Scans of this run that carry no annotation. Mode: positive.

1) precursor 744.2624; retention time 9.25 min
```text
74.061 ... 43
219.193 ... 13
237.063 ... 23
239.077 ... 20
299.050 ... 41
300.048 ... 15
311.246 ... 65
313.259 ... 21
325.263 ... 13
326.270 ... 13
356.060 ... 13
359.017 ... 16
415.031 ... 14
429.079 ... 14
561.478 ... 18
691.533 ... 100
741.554 ... 38
742.554 ... 30
```

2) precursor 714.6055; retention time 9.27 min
```text
87.047 ... 84
121.073 ... 47
159.093 ... 24
161.108 ... 23
173.110 ... 25
175.126 ... 39
187.127 ... 23
189.143 ... 48
201.143 ... 42
237.062 ... 70
284.995 ... 31
299.049 ... 39
355.060 ... 100
356.061 ... 33
359.019 ... 51
371.092 ... 23
429.082 ... 25
507.417 ... 30
```

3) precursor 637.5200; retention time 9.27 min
```text
87.047 ... 100
107.054 ... 17
121.073 ... 17
133.071 ... 17
147.090 ... 17
157.098 ... 17
161.107 ... 31
173.110 ... 37
175.126 ... 57
187.128 ... 26
189.143 ... 58
199.128 ... 24
201.143 ... 82
213.143 ... 21
215.163 ... 18
227.162 ... 17
507.416 ... 44
508.417 ... 24
```

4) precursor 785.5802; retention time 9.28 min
```text
311.248 ... 2
313.264 ... 2
477.183 ... 3
497.308 ... 6
498.307 ... 6
499.311 ... 2
533.265 ... 2
561.447 ... 10
562.454 ... 3
755.488 ... 6
756.489 ... 3
781.545 ... 4
782.191 ... 7
782.551 ... 24
783.191 ... 9
783.437 ... 2
783.554 ... 9
785.579 ... 100
```

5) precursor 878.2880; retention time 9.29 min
```text
299.052 ... 11
355.060 ... 37
356.061 ... 15
359.045 ... 40
360.044 ... 9
371.092 ... 14
429.081 ... 10
433.069 ... 28
434.073 ... 10
435.067 ... 8
467.098 ... 38
468.100 ... 19
469.096 ... 10
541.117 ... 100
542.119 ... 58
543.119 ... 37
544.121 ... 15
615.135 ... 15
```

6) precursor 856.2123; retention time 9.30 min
```text
223.046 ... 7
284.997 ... 6
299.050 ... 10
300.050 ... 6
301.048 ... 7
355.061 ... 23
356.062 ... 20
357.059 ... 26
358.059 ... 11
359.019 ... 8
360.021 ... 6
361.017 ... 8
371.092 ... 7
372.093 ... 7
373.089 ... 10
430.085 ... 4
431.081 ... 7
856.212 ... 100
```

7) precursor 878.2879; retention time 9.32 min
```text
299.049 ... 13
355.061 ... 37
356.062 ... 14
357.059 ... 8
359.047 ... 33
360.047 ... 8
371.092 ... 12
429.081 ... 8
433.071 ... 28
434.071 ... 10
467.098 ... 36
468.098 ... 14
469.096 ... 9
541.119 ... 100
542.121 ... 50
543.118 ... 36
544.118 ... 11
615.138 ... 13
```

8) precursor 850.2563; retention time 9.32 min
```text
223.046 ... 21
281.037 ... 11
284.996 ... 15
297.070 ... 8
299.049 ... 30
300.050 ... 8
341.008 ... 12
355.060 ... 100
356.061 ... 35
357.059 ... 19
359.019 ... 30
360.020 ... 9
371.092 ... 37
372.093 ... 13
373.086 ... 8
429.083 ... 25
430.083 ... 10
445.114 ... 11
```

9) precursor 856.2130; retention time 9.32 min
```text
223.046 ... 6
284.996 ... 5
299.050 ... 8
300.050 ... 5
301.046 ... 6
355.061 ... 20
356.062 ... 18
357.059 ... 23
358.059 ... 10
359.019 ... 7
360.020 ... 5
361.018 ... 7
371.092 ... 6
372.093 ... 5
373.091 ... 7
430.084 ... 4
431.081 ... 6
856.213 ... 100
```

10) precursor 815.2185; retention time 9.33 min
```text
149.019 ... 21
167.032 ... 15
221.066 ... 21
225.026 ... 18
239.078 ... 47
240.079 ... 9
281.038 ... 23
284.996 ... 23
299.049 ... 62
300.051 ... 16
355.060 ... 100
356.061 ... 35
357.058 ... 17
359.019 ... 27
360.021 ... 10
415.029 ... 17
534.184 ... 9
587.465 ... 9
```

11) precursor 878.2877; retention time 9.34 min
```text
223.044 ... 9
299.049 ... 12
355.060 ... 43
356.060 ... 16
359.048 ... 30
360.046 ... 10
371.092 ... 15
429.078 ... 10
433.072 ... 25
434.066 ... 11
467.096 ... 41
468.097 ... 13
469.096 ... 10
541.120 ... 100
542.120 ... 47
543.117 ... 34
544.118 ... 12
809.445 ... 11
```

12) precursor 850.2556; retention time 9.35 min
```text
223.046 ... 20
281.038 ... 11
284.997 ... 16
297.070 ... 8
299.049 ... 30
300.050 ... 8
341.009 ... 12
355.061 ... 100
356.062 ... 35
357.058 ... 20
359.019 ... 29
360.021 ... 11
371.092 ... 37
372.093 ... 12
373.087 ... 7
429.082 ... 24
430.082 ... 9
445.113 ... 11
```

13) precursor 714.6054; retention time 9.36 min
```text
87.047 ... 100
121.072 ... 56
135.090 ... 50
147.091 ... 48
149.107 ... 44
159.093 ... 42
161.108 ... 58
173.110 ... 42
175.126 ... 77
187.127 ... 52
189.143 ... 73
199.128 ... 35
201.144 ... 67
203.160 ... 29
213.145 ... 31
215.160 ... 34
355.061 ... 31
507.416 ... 43
```

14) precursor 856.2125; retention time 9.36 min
```text
299.048 ... 9
300.050 ... 7
301.047 ... 9
355.060 ... 22
356.062 ... 20
357.059 ... 28
358.059 ... 13
359.020 ... 9
361.019 ... 12
371.093 ... 7
372.092 ... 6
373.090 ... 11
539.225 ... 8
557.235 ... 7
575.212 ... 12
576.206 ... 10
691.528 ... 10
856.213 ... 100
```

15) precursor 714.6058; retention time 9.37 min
```text
87.047 ... 100
107.055 ... 25
121.073 ... 57
133.074 ... 28
135.090 ... 40
147.091 ... 30
149.107 ... 33
159.093 ... 39
161.108 ... 50
173.110 ... 39
175.126 ... 59
187.127 ... 39
189.143 ... 54
199.128 ... 26
201.144 ... 65
203.160 ... 25
213.146 ... 26
507.416 ... 26
```

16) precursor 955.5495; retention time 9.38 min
```text
555.187 ... 45
556.189 ... 25
558.209 ... 27
559.216 ... 91
560.217 ... 45
561.218 ... 26
572.188 ... 40
573.195 ... 38
574.193 ... 15
627.208 ... 89
628.212 ... 42
629.213 ... 22
645.220 ... 100
646.221 ... 54
647.222 ... 28
677.246 ... 38
678.250 ... 17
955.548 ... 27
```

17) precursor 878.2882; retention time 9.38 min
```text
284.991 ... 15
299.050 ... 19
355.060 ... 30
356.060 ... 19
359.048 ... 39
371.092 ... 23
433.067 ... 32
434.069 ... 19
467.098 ... 50
468.096 ... 27
541.117 ... 100
542.120 ... 57
543.118 ... 56
544.115 ... 15
615.153 ... 18
751.539 ... 21
809.453 ... 39
810.446 ... 16
```

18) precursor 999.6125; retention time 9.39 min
```text
223.045 ... 15
355.061 ... 24
537.204 ... 11
538.218 ... 28
569.233 ... 27
570.245 ... 24
571.242 ... 14
625.226 ... 100
626.234 ... 34
627.242 ... 11
657.251 ... 42
658.257 ... 30
662.449 ... 11
835.474 ... 28
836.463 ... 14
847.544 ... 19
848.537 ... 26
849.554 ... 15
```

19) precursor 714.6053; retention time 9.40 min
```text
87.047 ... 100
109.072 ... 33
121.072 ... 64
135.089 ... 45
147.091 ... 40
149.108 ... 44
159.092 ... 51
161.108 ... 55
173.109 ... 36
175.126 ... 64
187.126 ... 36
189.143 ... 61
201.145 ... 69
203.159 ... 33
237.062 ... 74
299.050 ... 41
355.061 ... 92
359.019 ... 61
```

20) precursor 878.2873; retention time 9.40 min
```text
299.048 ... 21
341.007 ... 16
355.062 ... 31
359.017 ... 15
359.049 ... 24
433.067 ... 33
435.064 ... 17
467.100 ... 59
468.102 ... 17
541.120 ... 100
542.124 ... 51
543.114 ... 33
544.122 ... 19
639.103 ... 50
751.535 ... 57
752.535 ... 22
809.448 ... 37
810.452 ... 19
```

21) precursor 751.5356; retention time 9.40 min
```text
239.221 ... 1
311.248 ... 1
313.262 ... 2
475.322 ... 1
495.290 ... 6
496.290 ... 2
497.305 ... 13
498.309 ... 4
499.311 ... 1
749.521 ... 1
751.536 ... 100
```

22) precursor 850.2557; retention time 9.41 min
```text
223.046 ... 20
225.026 ... 9
281.036 ... 11
284.996 ... 14
299.050 ... 36
300.051 ... 9
341.008 ... 13
355.060 ... 100
356.062 ... 36
357.060 ... 23
359.021 ... 31
360.019 ... 12
371.092 ... 37
372.092 ... 13
373.090 ... 9
429.082 ... 27
430.084 ... 14
445.113 ... 10
```

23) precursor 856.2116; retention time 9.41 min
```text
299.046 ... 6
301.044 ... 6
355.060 ... 17
356.061 ... 13
357.058 ... 15
358.054 ... 6
359.020 ... 6
361.019 ... 6
371.095 ... 4
373.092 ... 7
431.081 ... 5
432.083 ... 4
557.233 ... 7
575.214 ... 9
587.463 ... 10
588.461 ... 4
813.481 ... 5
856.212 ... 100
```

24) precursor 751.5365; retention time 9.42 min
```text
239.221 ... 1
311.247 ... 1
313.263 ... 2
314.267 ... 1
475.322 ... 1
495.290 ... 8
496.292 ... 2
497.305 ... 15
498.308 ... 4
499.312 ... 1
751.536 ... 100
```

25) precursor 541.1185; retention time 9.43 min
```text
147.040 ... 1
149.020 ... 2
150.020 ... 1
151.016 ... 1
167.033 ... 1
281.037 ... 2
282.037 ... 1
283.034 ... 2
284.035 ... 1
299.049 ... 4
300.049 ... 2
301.048 ... 5
302.047 ... 2
346.963 ... 1
361.020 ... 1
417.028 ... 1
418.029 ... 1
541.118 ... 100
```

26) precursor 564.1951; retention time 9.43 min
```text
81.035 ... 5
85.067 ... 4
95.053 ... 9
109.070 ... 4
121.073 ... 5
135.091 ... 7
237.205 ... 8
239.221 ... 8
257.234 ... 5
282.267 ... 16
310.300 ... 9
311.247 ... 67
312.249 ... 7
313.262 ... 100
314.265 ... 10
549.485 ... 21
550.484 ... 6
561.388 ... 4
```

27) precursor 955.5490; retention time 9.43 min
```text
555.187 ... 39
556.189 ... 20
558.209 ... 23
559.217 ... 78
560.219 ... 36
561.218 ... 16
572.190 ... 34
573.195 ... 30
574.195 ... 16
627.209 ... 82
628.212 ... 42
629.212 ... 22
645.220 ... 100
646.223 ... 53
647.222 ... 25
677.246 ... 44
678.250 ... 24
955.548 ... 28
```

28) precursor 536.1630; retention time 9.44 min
```text
147.040 ... 12
149.020 ... 29
167.033 ... 24
223.045 ... 6
225.025 ... 7
239.079 ... 12
281.037 ... 38
282.039 ... 9
282.266 ... 8
283.030 ... 8
299.049 ... 100
300.050 ... 29
301.047 ... 14
326.954 ... 8
344.965 ... 18
359.020 ... 13
415.030 ... 17
416.029 ... 9
```

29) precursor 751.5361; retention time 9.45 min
```text
239.220 ... 1
243.069 ... 1
311.248 ... 1
313.263 ... 2
475.322 ... 1
495.290 ... 8
496.292 ... 2
497.305 ... 15
498.309 ... 5
499.311 ... 1
751.536 ... 100
```

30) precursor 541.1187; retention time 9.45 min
```text
147.041 ... 1
149.020 ... 1
151.016 ... 1
167.032 ... 1
169.030 ... 1
281.038 ... 1
282.041 ... 1
282.266 ... 1
283.034 ... 1
299.049 ... 2
300.048 ... 2
301.047 ... 3
302.047 ... 1
346.964 ... 1
361.016 ... 1
417.026 ... 1
541.118 ... 100
```

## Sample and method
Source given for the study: Rivulariaceae
Acquired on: maXis
Method: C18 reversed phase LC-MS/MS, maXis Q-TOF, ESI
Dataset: Cyanobacteria extracts and fractions - LC-MSMS
Tags: Rivulariaceae, Cyanobacteria
